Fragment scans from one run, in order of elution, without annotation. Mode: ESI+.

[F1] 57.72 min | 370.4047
328.1870 [15]
300.0161 [100]
299.0821 [38]
297.9931 [7]
283.0821 [3]
282.1020 [17]
281.0190 [11]
226.0430 [8]
168.0110 [42]
166.9630 [59]
150.0070 [39]
149.0181 [74]
120.9611 [3]
91.0840 [8]
88.0730 [4]
72.9140 [4]

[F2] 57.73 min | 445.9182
430.0081 [4]
360.0830 [51]
358.9730 [19]
357.0070 [5]
344.0851 [4]
342.7761 [3]
342.0381 [9]
340.8800 [3]
326.0870 [5]
318.9550 [3]
269.1740 [4]
240.1271 [3]
226.1120 [5]
222.9131 [4]
208.8070 [5]
166.9810 [8]
149.9390 [5]
148.9730 [12]
99.0380 [100]
91.1200 [18]
74.0181 [5]
72.9940 [11]

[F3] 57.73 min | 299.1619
285.0020 [10]
282.9611 [41]
281.0731 [100]
268.8520 [8]
243.2981 [10]
235.0901 [10]
228.9330 [26]
228.0360 [13]
226.9231 [15]
225.0421 [8]
212.8571 [9]
203.2380 [7]
191.9380 [7]
169.0141 [10]
159.1251 [9]
157.0921 [13]
122.9600 [14]
113.1460 [9]
99.0911 [9]
96.9431 [10]
95.0480 [18]
93.1290 [11]
85.1201 [20]
72.8840 [8]
71.0870 [13]
69.0500 [12]
56.9860 [30]
44.9161 [10]

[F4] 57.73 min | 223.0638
209.8581 [15]
182.2131 [6]
177.9390 [11]
167.9691 [15]
164.1130 [9]
160.8731 [9]
156.9340 [8]
156.1030 [6]
149.9810 [100]
148.8961 [42]
139.9600 [33]
137.1051 [6]
126.1350 [9]
121.0601 [12]
117.0691 [6]
107.9980 [9]
100.0001 [21]
99.0120 [6]
93.9580 [7]
92.9870 [40]
92.0950 [17]
91.0780 [11]
85.8830 [14]
77.9120 [6]
75.0300 [14]
73.0190 [25]
59.0070 [8]
54.9450 [11]

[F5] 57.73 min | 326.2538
309.1710 [7]
307.9671 [13]
297.9991 [7]
283.9620 [4]
280.1140 [5]
266.9790 [6]
244.0830 [8]
241.9640 [5]
223.9691 [11]
193.0750 [5]
183.0750 [18]
173.0740 [4]
165.1410 [8]
141.9450 [4]
136.9740 [4]
125.1540 [5]
121.0191 [13]
116.9860 [8]
114.8790 [7]
101.0900 [5]
94.9400 [10]
89.0071 [8]
88.1220 [22]
85.1150 [17]
81.0211 [4]
71.0590 [7]
58.9320 [100]
56.9530 [14]

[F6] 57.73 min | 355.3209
285.0020 [100]
269.0620 [17]
91.0270 [86]
85.0171 [5]
74.9800 [3]
72.9971 [52]
67.0780 [3]
56.9950 [7]

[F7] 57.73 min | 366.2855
334.8700 [18]
322.1970 [8]
321.0570 [8]
311.8170 [9]
295.1650 [8]
283.8720 [13]
277.9481 [9]
268.1790 [10]
260.1830 [7]
244.9430 [9]
198.1250 [8]
167.9680 [19]
157.0540 [40]
137.9511 [17]
131.0520 [7]
120.1220 [9]
115.1550 [37]
100.9970 [56]
99.0041 [17]
96.9831 [18]
96.0750 [7]
88.0740 [35]
87.1040 [8]
83.0120 [7]
80.9790 [15]
72.8950 [9]
59.0050 [55]
56.9561 [100]

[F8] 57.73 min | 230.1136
212.8891 [10]
212.2111 [29]
201.8600 [20]
184.0170 [24]
163.9321 [9]
160.0220 [11]
156.0700 [16]
151.9250 [14]
151.0481 [14]
149.1690 [10]
148.0640 [34]
130.1000 [9]
121.0151 [10]
115.9331 [26]
114.9891 [44]
114.0670 [20]
108.9861 [25]
108.0200 [18]
106.9001 [12]
100.0890 [100]
93.0321 [11]
89.0370 [35]
86.0101 [18]
85.0410 [10]
73.0140 [11]
70.0770 [13]
69.0031 [20]
56.9290 [15]

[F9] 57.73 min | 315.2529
297.2540 [8]
226.9470 [13]
226.0201 [74]
225.1120 [16]
203.0560 [84]
185.1600 [39]
159.0480 [11]
151.0910 [29]
150.0390 [16]
149.0090 [64]
139.0580 [100]
121.0451 [53]
111.1250 [14]
105.1280 [8]
100.9700 [10]
99.0550 [8]
95.0470 [14]
93.0740 [22]
92.0590 [50]
91.0780 [75]
82.0441 [14]
81.0270 [41]
73.0590 [9]
71.0911 [38]
69.0010 [19]
57.0111 [37]
55.9510 [16]
54.9411 [79]

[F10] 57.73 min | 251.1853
235.2751 [55]
234.1140 [13]
228.9031 [23]
224.0110 [24]
207.0330 [10]
206.0021 [8]
197.8520 [8]
196.0590 [46]
165.0370 [7]
163.1170 [8]
154.0621 [9]
152.0850 [10]
150.0210 [17]
148.9301 [7]
139.9671 [11]
133.0351 [8]
123.9210 [9]
119.9820 [9]
117.0040 [9]
101.1010 [37]
99.0460 [18]
96.0800 [11]
88.9481 [8]
86.0610 [8]
84.8881 [11]
59.9570 [31]
59.0541 [100]
57.0000 [35]

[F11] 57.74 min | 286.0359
269.0510 [15]
219.9111 [8]
219.0011 [6]
218.0790 [29]
217.0960 [7]
213.0961 [7]
173.9940 [8]
172.0280 [6]
171.1220 [5]
163.0260 [13]
161.9530 [61]
160.8941 [10]
159.8961 [7]
143.8801 [7]
142.9700 [7]
124.9640 [13]
116.9751 [12]
114.0420 [6]
111.1020 [11]
109.1470 [6]
99.0540 [100]
97.0181 [6]
81.0691 [12]
73.0060 [16]
69.0001 [21]
64.9300 [8]
57.9570 [6]
57.0061 [8]

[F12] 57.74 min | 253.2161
236.2400 [14]
234.9410 [18]
229.0881 [15]
225.0940 [13]
217.1760 [23]
210.9930 [17]
201.8411 [13]
197.1371 [80]
193.1361 [12]
179.0951 [45]
149.1330 [12]
140.9780 [77]
137.0550 [17]
123.0341 [25]
121.0681 [13]
110.9560 [12]
109.1390 [15]
104.9560 [15]
99.1270 [100]
96.9310 [23]
95.0660 [45]
85.0190 [15]
82.9440 [22]
80.9440 [27]
71.0780 [13]
69.0861 [30]
67.0310 [15]
58.9330 [13]

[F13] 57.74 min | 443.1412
203.0921 [100]
185.1270 [24]
139.0611 [13]
121.0760 [4]
71.0251 [11]

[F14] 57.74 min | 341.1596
325.9500 [35]
311.8130 [6]
306.9350 [6]
284.2310 [5]
282.1480 [6]
260.9950 [7]
253.2851 [6]
251.2111 [5]
229.0531 [10]
224.9490 [9]
223.1211 [5]
219.1541 [8]
211.1121 [5]
148.1461 [5]
100.0350 [51]
99.0240 [92]
96.9540 [11]
92.0460 [27]
91.0210 [100]
85.0711 [8]
82.9241 [5]
75.9940 [7]
73.9990 [33]
72.9950 [94]
72.0790 [7]
71.0140 [6]
56.9460 [21]
54.9400 [18]

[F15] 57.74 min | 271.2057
253.1000 [9]
229.0701 [18]
225.2070 [10]
211.1950 [7]
199.2350 [7]
196.9231 [10]
183.1430 [12]
163.1000 [8]
161.0720 [8]
159.0821 [9]
149.0680 [11]
145.0061 [12]
142.0531 [100]
137.1070 [9]
135.0611 [13]
130.1380 [35]
123.0530 [12]
121.1320 [13]
109.0821 [16]
99.0161 [23]
94.9870 [19]
88.0721 [52]
84.9910 [15]
82.9630 [8]
81.0741 [21]
68.9650 [14]
56.9741 [30]
54.9020 [20]

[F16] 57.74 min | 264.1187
246.1521 [25]
239.1370 [8]
228.1061 [7]
222.0550 [100]
218.1590 [19]
217.1400 [9]
208.1800 [11]
204.0081 [41]
202.2020 [10]
189.9380 [13]
174.1741 [8]
172.8871 [6]
172.0251 [14]
163.9100 [10]
161.9020 [30]
160.0010 [8]
154.9471 [6]
137.0100 [6]
133.0141 [10]
123.0300 [12]
121.9940 [8]
114.9061 [9]
112.8441 [7]
109.9870 [14]
100.8740 [10]
94.9960 [7]
58.9581 [8]
56.9440 [17]

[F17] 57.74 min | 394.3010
376.9650 [35]
376.2690 [35]
361.8520 [38]
335.3670 [35]
316.1690 [26]
312.1581 [83]
299.1900 [33]
288.8360 [28]
246.0590 [30]
241.0390 [46]
237.1601 [27]
232.9170 [41]
229.1570 [29]
224.2040 [41]
220.2330 [28]
217.1820 [48]
207.7531 [28]
205.1940 [41]
163.0450 [27]
162.0251 [42]
159.9700 [54]
149.0550 [37]
128.9970 [44]
127.1000 [28]
120.0471 [100]
119.1130 [59]
117.9430 [35]
107.1130 [27]

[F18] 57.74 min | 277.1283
259.1130 [14]
235.1521 [100]
221.2661 [14]
220.9070 [10]
217.1670 [13]
203.2570 [5]
201.0840 [5]
183.0540 [15]
179.0400 [6]
177.0381 [8]
175.0770 [4]
173.1090 [5]
171.2031 [5]
161.0350 [7]
159.1100 [29]
157.1100 [38]
149.0850 [5]
147.1161 [9]
141.0171 [6]
132.9951 [11]
131.1251 [10]
123.1390 [5]
119.0500 [6]
105.0950 [5]
100.0200 [4]
71.0220 [6]
57.0671 [30]
54.8970 [8]

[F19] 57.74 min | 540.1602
529.7470 [19]
504.2121 [28]
497.9850 [27]
469.1671 [22]
451.3770 [19]
419.0130 [74]
417.9870 [37]
416.9471 [36]
416.4430 [21]
390.2620 [17]
367.1150 [17]
347.7860 [23]
303.1430 [79]
302.0721 [51]
301.0921 [100]
300.0391 [59]
299.2380 [41]
298.7650 [40]
284.9480 [26]
282.9600 [34]
268.8440 [22]
264.8771 [23]
225.0621 [37]
223.9740 [21]
222.9770 [52]
189.0620 [18]
167.1840 [18]
70.0840 [21]

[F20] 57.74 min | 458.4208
441.6700 [17]
441.2050 [34]
423.1811 [11]
414.2060 [19]
394.4820 [12]
387.0030 [11]
363.1501 [17]
344.6690 [28]
340.3720 [15]
307.0460 [13]
289.7180 [11]
280.3060 [15]
233.8000 [13]
223.9361 [16]
202.9160 [25]
184.8880 [26]
183.9440 [14]
180.9711 [30]
167.1580 [14]
153.0481 [36]
152.1940 [18]
127.0840 [100]
109.0910 [22]
97.0961 [12]
88.0060 [13]
82.9240 [15]
73.9870 [14]
70.9850 [12]

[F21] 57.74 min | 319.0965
301.7610 [11]
301.3051 [9]
277.2370 [10]
275.0590 [7]
272.8590 [8]
263.1180 [8]
248.9571 [6]
245.1750 [6]
241.1210 [6]
225.0610 [30]
218.9081 [6]
209.0661 [6]
204.8140 [5]
200.9481 [11]
199.0621 [7]
191.1121 [9]
186.9041 [10]
163.0601 [12]
151.1451 [9]
120.9840 [36]
113.0581 [15]
109.1230 [8]
98.9351 [100]
95.0180 [14]
89.0310 [8]
75.0130 [11]
69.0400 [6]
57.0380 [14]

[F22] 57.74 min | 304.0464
275.9391 [6]
270.7061 [3]
244.2460 [4]
243.8150 [3]
230.9820 [3]
215.1081 [4]
175.0220 [6]
163.0590 [5]
143.1750 [4]
113.0760 [16]
111.1271 [100]
99.0430 [17]
83.0150 [3]
81.0761 [4]
72.9730 [3]
69.0100 [43]
57.0221 [4]
54.8980 [3]

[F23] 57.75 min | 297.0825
284.2680 [16]
283.9470 [12]
282.2070 [8]
281.8900 [12]
281.1860 [14]
280.2900 [18]
270.0081 [19]
238.2161 [12]
237.8630 [9]
229.9650 [35]
228.0270 [100]
227.0280 [65]
226.0980 [54]
218.1850 [10]
176.0430 [10]
169.9781 [12]
134.9850 [9]
124.1211 [9]
109.0470 [9]
99.9591 [9]
92.9560 [22]
92.0970 [33]
91.0930 [34]
88.0140 [19]
82.9810 [11]
74.0490 [10]
70.9700 [10]
57.0421 [11]

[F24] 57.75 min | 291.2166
275.0300 [8]
256.9861 [6]
247.0810 [3]
236.8900 [6]
223.1521 [6]
217.0861 [5]
208.9670 [4]
202.1480 [3]
191.2201 [4]
176.9720 [4]
173.0611 [3]
163.0271 [5]
148.9820 [12]
131.1340 [6]
125.0500 [4]
123.0160 [19]
107.0270 [4]
102.0700 [4]
101.0250 [100]
95.1200 [4]
83.0861 [3]
56.9700 [12]

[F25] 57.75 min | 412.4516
397.0231 [17]
370.1560 [13]
366.1270 [13]
363.1990 [24]
356.8580 [20]
352.2991 [12]
350.0360 [13]
338.2371 [15]
331.7350 [19]
327.3170 [29]
315.8941 [21]
312.0410 [19]
262.8941 [19]
255.7860 [12]
231.2580 [13]
226.8210 [19]
210.2191 [17]
209.1820 [14]
183.0000 [22]
129.0460 [15]
120.9690 [22]
109.9910 [17]
100.0850 [72]
86.9640 [100]
83.0590 [22]
70.9930 [34]
58.9370 [47]
56.9260 [59]

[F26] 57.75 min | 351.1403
335.6660 [9]
333.9430 [8]
333.3831 [19]
315.1721 [7]
309.1950 [8]
308.1090 [10]
307.0921 [5]
266.0851 [6]
263.2721 [6]
248.9290 [10]
245.1270 [7]
227.9980 [100]
213.2000 [8]
210.0490 [8]
204.8250 [5]
195.0841 [12]
182.1171 [5]
167.2040 [8]
164.1771 [5]
163.0211 [14]
155.1811 [7]
134.0531 [5]
122.9460 [10]
101.0260 [80]
100.0891 [6]
99.0680 [6]
96.9621 [5]
56.9760 [23]

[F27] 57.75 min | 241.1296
222.9750 [63]
213.1561 [47]
209.1810 [24]
199.1620 [23]
196.8830 [40]
195.0211 [24]
157.0000 [24]
141.0760 [25]
135.0101 [21]
127.0520 [24]
123.1450 [47]
121.1260 [23]
111.0970 [32]
107.1100 [24]
104.9940 [32]
100.0730 [23]
96.9560 [80]
95.0040 [35]
93.0250 [30]
91.0060 [44]
85.0641 [35]
82.9771 [93]
81.0840 [24]
72.9840 [30]
71.0011 [57]
69.0190 [78]
56.9341 [100]
55.0220 [75]

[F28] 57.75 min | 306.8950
289.9731 [10]
289.0921 [10]
280.0040 [13]
261.7650 [25]
259.1730 [15]
254.9350 [18]
253.9010 [11]
244.1531 [10]
237.9560 [9]
224.0230 [13]
217.8700 [10]
213.0160 [14]
204.1080 [11]
194.8200 [15]
159.0561 [23]
156.9981 [16]
149.0120 [10]
143.9950 [10]
143.0730 [10]
133.1610 [10]
128.9411 [30]
121.9800 [12]
117.0780 [9]
101.0970 [100]
89.0680 [15]
82.9470 [13]
71.0890 [21]
58.9590 [26]

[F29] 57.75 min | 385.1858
300.0911 [33]
299.1121 [11]
296.1201 [17]
284.0200 [7]
262.9401 [55]
244.9510 [100]
240.1340 [39]
239.0010 [25]
227.9431 [15]
227.0430 [14]
226.0511 [90]
225.0271 [87]
222.0851 [35]
221.1340 [29]
218.9870 [72]
216.9630 [15]
167.9810 [10]
166.9600 [19]
162.9321 [22]
160.9810 [14]
160.0011 [7]
149.9950 [10]
149.0081 [20]
145.0310 [16]
99.0640 [14]
91.0840 [15]
73.9510 [9]
72.9850 [17]

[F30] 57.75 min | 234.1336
217.0900 [100]
215.8490 [4]
205.9810 [6]
198.9541 [5]
178.1050 [5]
172.9431 [80]
162.9250 [3]
155.0011 [56]
147.1040 [11]
129.0110 [9]
111.0870 [36]
101.0100 [7]
99.0130 [9]
88.9710 [13]
86.9610 [4]
84.9520 [9]
82.8860 [7]
71.0140 [5]
58.9290 [5]
56.9550 [3]

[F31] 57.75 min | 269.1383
228.2000 [5]
227.8600 [4]
225.9980 [5]
223.9371 [3]
210.1300 [4]
200.2110 [7]
170.1111 [4]
158.1001 [21]
157.1921 [4]
153.9890 [5]
142.1730 [5]
135.0371 [5]
126.0271 [5]
109.0070 [6]
99.9510 [75]
99.0320 [100]
98.1350 [4]
96.0751 [4]
94.8620 [4]
88.0990 [8]
85.0190 [5]
71.0290 [23]
70.0600 [5]
58.9530 [4]
57.9421 [4]
56.8910 [24]
55.9441 [14]
54.9550 [40]

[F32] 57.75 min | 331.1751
271.0140 [16]
255.0761 [3]
240.9981 [4]
237.9620 [3]
229.1080 [8]
228.7740 [8]
217.1801 [3]
176.9980 [9]
175.2150 [4]
148.9561 [4]
116.9850 [8]
107.9680 [4]
99.0031 [100]
94.9930 [3]
92.0900 [5]
80.9830 [6]
73.0160 [8]
57.0010 [3]

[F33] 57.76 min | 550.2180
535.3010 [20]
372.2840 [35]
371.8760 [16]
371.0951 [30]
370.2320 [26]
369.1271 [21]
302.0720 [21]
300.9600 [24]
298.9491 [14]
298.2940 [13]
297.9840 [14]
297.1160 [18]
295.9601 [34]
242.1171 [29]
241.0230 [100]
240.0260 [82]
239.1130 [84]
227.9700 [29]
226.9111 [44]
225.9981 [51]
224.9580 [12]
224.0081 [27]
223.0800 [49]
222.0370 [49]
221.0350 [78]
166.9070 [38]
149.9530 [13]
148.9700 [12]

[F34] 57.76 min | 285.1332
270.9380 [6]
268.9720 [19]
244.3050 [10]
243.9610 [17]
233.8840 [6]
222.9091 [6]
215.9330 [71]
213.9330 [13]
198.9860 [6]
188.0250 [12]
172.1981 [11]
171.8520 [10]
169.9080 [24]
160.8870 [7]
159.9550 [100]
144.0401 [57]
143.0721 [42]
142.0410 [48]
131.8951 [10]
130.0480 [7]
112.0411 [9]
99.0331 [46]
90.0971 [7]
85.0050 [12]
81.0770 [12]
70.9720 [8]
62.9601 [8]
54.9330 [14]

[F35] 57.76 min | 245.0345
234.9410 [4]
222.1040 [8]
221.7441 [5]
218.9640 [17]
217.0181 [50]
215.0140 [10]
204.1280 [5]
188.7751 [4]
178.9541 [15]
176.8820 [3]
171.1000 [8]
163.0251 [100]
161.9670 [5]
160.9391 [58]
159.9140 [4]
158.8640 [4]
144.9341 [56]
140.0891 [5]
114.1100 [9]
102.9361 [5]
99.0150 [14]
86.0610 [8]
84.0001 [10]
83.0411 [10]
56.0280 [5]
54.9300 [8]

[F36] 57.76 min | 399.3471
363.7970 [11]
300.1120 [21]
295.3670 [20]
293.0840 [13]
258.9290 [100]
241.0291 [28]
216.8390 [11]
215.2360 [18]
214.9081 [40]
200.0920 [56]
199.0880 [26]
196.9901 [15]
183.0630 [17]
174.8620 [15]
164.2060 [15]
130.0281 [17]
128.9321 [62]
111.0670 [63]
101.0410 [48]
99.0880 [12]
88.0281 [47]
86.0850 [15]
85.0310 [36]
84.0841 [12]
83.1161 [14]
56.9220 [84]
55.9761 [13]
54.9581 [19]

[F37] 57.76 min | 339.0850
322.8830 [37]
321.2690 [100]
303.1291 [20]
293.2931 [17]
292.9750 [19]
283.1021 [19]
277.1270 [18]
252.7320 [17]
242.0951 [27]
229.1170 [29]
223.1470 [26]
217.0381 [21]
215.8600 [26]
198.0081 [42]
187.1070 [18]
175.1960 [18]
172.1450 [17]
152.9500 [18]
149.1560 [51]
142.8380 [21]
141.1501 [30]
136.1160 [19]
121.1330 [44]
97.1320 [34]
81.0081 [25]
73.0361 [26]
70.9970 [49]
56.9710 [79]

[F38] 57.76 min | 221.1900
137.0130 [3]
95.0461 [5]
91.0090 [98]
75.0161 [5]
73.0070 [100]

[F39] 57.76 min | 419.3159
403.3551 [5]
387.9030 [7]
385.2281 [7]
368.3900 [5]
365.1820 [9]
343.1550 [8]
340.1350 [6]
337.9700 [5]
331.2080 [8]
321.0170 [5]
315.8710 [5]
256.9050 [4]
245.1460 [6]
240.1380 [5]
204.0590 [5]
177.0180 [5]
172.0710 [80]
171.1210 [100]
169.1930 [5]
163.0890 [10]
150.9060 [4]
149.9340 [5]
148.9120 [5]
136.0230 [6]
114.1401 [9]
101.9730 [7]
72.0140 [9]
56.9270 [34]

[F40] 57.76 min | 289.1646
271.1071 [24]
247.8450 [6]
245.1080 [5]
243.2211 [6]
235.2550 [6]
231.2481 [5]
228.8400 [7]
227.0761 [11]
219.9991 [11]
175.0270 [5]
170.9200 [8]
163.8500 [10]
160.9601 [6]
154.9520 [9]
149.1400 [6]
135.0810 [6]
124.9800 [5]
123.0630 [7]
115.0381 [7]
113.0940 [7]
109.0721 [13]
99.0780 [100]
94.9710 [6]
81.0021 [7]
70.9350 [7]
68.9520 [9]
62.9030 [6]
56.9061 [21]

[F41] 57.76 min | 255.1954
209.0390 [20]
199.1851 [29]
195.2030 [21]
180.9260 [14]
173.0131 [26]
170.9761 [16]
149.1491 [13]
143.1741 [16]
142.1620 [45]
136.8460 [15]
127.0691 [13]
125.0730 [25]
123.0350 [13]
121.0041 [13]
114.1550 [27]
111.1001 [16]
107.0651 [16]
98.8911 [34]
97.0480 [45]
95.1260 [26]
93.1180 [24]
84.9620 [38]
83.0530 [38]
80.9780 [17]
71.0470 [33]
68.9950 [47]
56.9641 [100]
54.9730 [35]

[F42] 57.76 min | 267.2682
249.0640 [100]
244.1671 [92]
241.0220 [20]
231.2320 [21]
226.1771 [34]
221.1511 [19]
211.1530 [27]
188.9100 [14]
177.1260 [29]
171.1341 [13]
164.9090 [25]
158.8671 [21]
148.9231 [18]
147.1260 [13]
136.9250 [26]
133.1440 [15]
122.9581 [26]
111.1441 [25]
109.0981 [55]
107.0840 [19]
100.9641 [14]
98.9790 [79]
96.9851 [22]
95.0810 [34]
86.0291 [17]
84.9560 [78]
81.0050 [32]
56.9410 [85]

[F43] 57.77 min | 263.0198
248.1660 [7]
246.0061 [22]
244.0401 [5]
240.9070 [8]
235.8741 [4]
222.0890 [100]
220.1960 [6]
219.1720 [8]
217.9720 [14]
206.1731 [9]
203.9330 [42]
196.9280 [6]
192.0430 [4]
190.1691 [5]
175.8770 [6]
175.0850 [5]
163.8270 [8]
161.8580 [33]
161.0811 [7]
132.0230 [8]
114.9760 [6]
113.9120 [6]
113.0200 [6]
109.0951 [4]
102.0921 [9]
85.0600 [4]
71.0311 [8]
56.9170 [12]

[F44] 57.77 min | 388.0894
372.1760 [24]
357.0760 [22]
355.3280 [17]
354.9880 [40]
348.2230 [23]
317.1371 [28]
305.0921 [20]
290.9050 [18]
285.9491 [16]
268.9531 [31]
266.8100 [24]
256.1471 [18]
248.7950 [21]
226.8560 [20]
223.2030 [17]
211.2201 [27]
199.0090 [19]
192.8420 [32]
172.9980 [30]
168.0680 [18]
141.8640 [100]
134.9381 [16]
112.1150 [22]
102.0050 [28]
99.0480 [40]
91.0220 [37]
87.1210 [26]
86.0821 [31]

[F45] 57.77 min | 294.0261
288.9270 [11]
261.1950 [10]
252.9860 [21]
238.0160 [58]
229.8990 [9]
220.9480 [21]
217.2571 [16]
208.7760 [10]
203.8620 [19]
203.1241 [23]
199.2160 [13]
179.1830 [9]
175.0970 [12]
171.1030 [41]
163.9271 [10]
160.9200 [9]
157.0370 [41]
149.9740 [11]
149.1080 [16]
136.9890 [10]
129.0700 [24]
115.0250 [23]
102.0590 [22]
101.1180 [100]
99.0261 [11]
95.1300 [22]
83.0550 [11]
56.9411 [26]

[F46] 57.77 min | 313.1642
226.0780 [4]
225.1051 [100]
153.1120 [5]
149.9471 [20]
148.9460 [29]
99.0330 [8]
92.0650 [46]
91.0530 [72]
81.0291 [45]
79.0290 [4]
57.0180 [5]
54.9631 [76]

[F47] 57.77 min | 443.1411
429.1040 [5]
358.9360 [100]
358.3620 [6]
357.0561 [3]
342.9810 [6]
340.9610 [17]
324.9610 [8]
240.9250 [4]
238.9790 [3]
224.9641 [9]
223.0990 [9]
204.1150 [25]
203.1490 [41]
186.0960 [6]
185.1360 [9]
166.9821 [16]
149.0291 [19]
140.1670 [4]
139.1120 [5]
91.0201 [22]
73.0340 [23]
71.0820 [5]
56.8990 [3]

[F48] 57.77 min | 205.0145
202.9710 [4]
187.1340 [20]
177.1541 [12]
163.9100 [10]
163.0550 [8]
161.0140 [6]
159.0310 [10]
149.0121 [100]
147.0800 [5]
145.0470 [12]
135.8630 [4]
135.1100 [10]
131.1011 [5]
124.0880 [11]
122.9720 [18]
121.9711 [3]
121.0400 [17]
119.0690 [12]
118.0211 [7]
117.0110 [13]
109.0361 [4]
104.9560 [6]
100.9191 [15]
95.1170 [9]
87.0630 [15]
84.9991 [4]
57.0020 [9]
55.0430 [7]

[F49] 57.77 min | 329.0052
313.2990 [6]
311.9680 [6]
301.7250 [3]
257.1100 [6]
248.8340 [3]
241.0410 [18]
239.0440 [10]
227.0771 [8]
225.0420 [8]
223.1530 [18]
222.8440 [8]
215.9401 [5]
176.8451 [3]
175.0230 [3]
149.0290 [34]
115.1190 [3]
112.9571 [4]
98.9880 [30]
91.0351 [100]
82.8940 [5]
57.0470 [7]

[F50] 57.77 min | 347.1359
329.1190 [31]
290.8611 [28]
287.3000 [83]
286.9630 [48]
273.3120 [27]
267.2870 [33]
257.0340 [32]
243.1630 [33]
241.1420 [23]
231.0220 [27]
229.0010 [60]
223.9860 [93]
218.8940 [34]
215.1511 [51]
213.1160 [35]
202.0570 [29]
165.0260 [57]
153.0430 [33]
149.0941 [22]
123.0230 [38]
116.9030 [29]
109.0870 [29]
108.1041 [36]
107.0050 [47]
88.9040 [36]
85.0650 [21]
68.9740 [22]
56.9340 [100]

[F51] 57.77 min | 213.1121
185.1660 [20]
177.1560 [11]
171.0940 [15]
156.9811 [19]
149.0560 [23]
141.1220 [44]
138.9301 [25]
135.1510 [21]
126.0720 [31]
124.9611 [12]
123.1180 [11]
121.0800 [26]
111.0750 [29]
109.0500 [27]
107.0460 [29]
99.0960 [50]
97.0410 [38]
95.0720 [11]
93.0350 [12]
87.9210 [11]
85.0130 [17]
81.0641 [28]
79.0361 [13]
72.9641 [9]
69.0100 [100]
67.0880 [17]
56.9080 [71]
54.9280 [58]

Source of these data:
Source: Homo sapiens
Instrument: Orbitrap Eclipse
Study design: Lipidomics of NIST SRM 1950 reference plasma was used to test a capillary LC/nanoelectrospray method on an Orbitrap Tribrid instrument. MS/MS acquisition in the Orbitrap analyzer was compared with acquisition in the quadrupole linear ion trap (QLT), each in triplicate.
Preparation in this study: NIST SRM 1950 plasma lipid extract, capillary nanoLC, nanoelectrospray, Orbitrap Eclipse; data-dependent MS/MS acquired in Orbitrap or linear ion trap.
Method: MS/MS in quadrupole linear ion trap
Material: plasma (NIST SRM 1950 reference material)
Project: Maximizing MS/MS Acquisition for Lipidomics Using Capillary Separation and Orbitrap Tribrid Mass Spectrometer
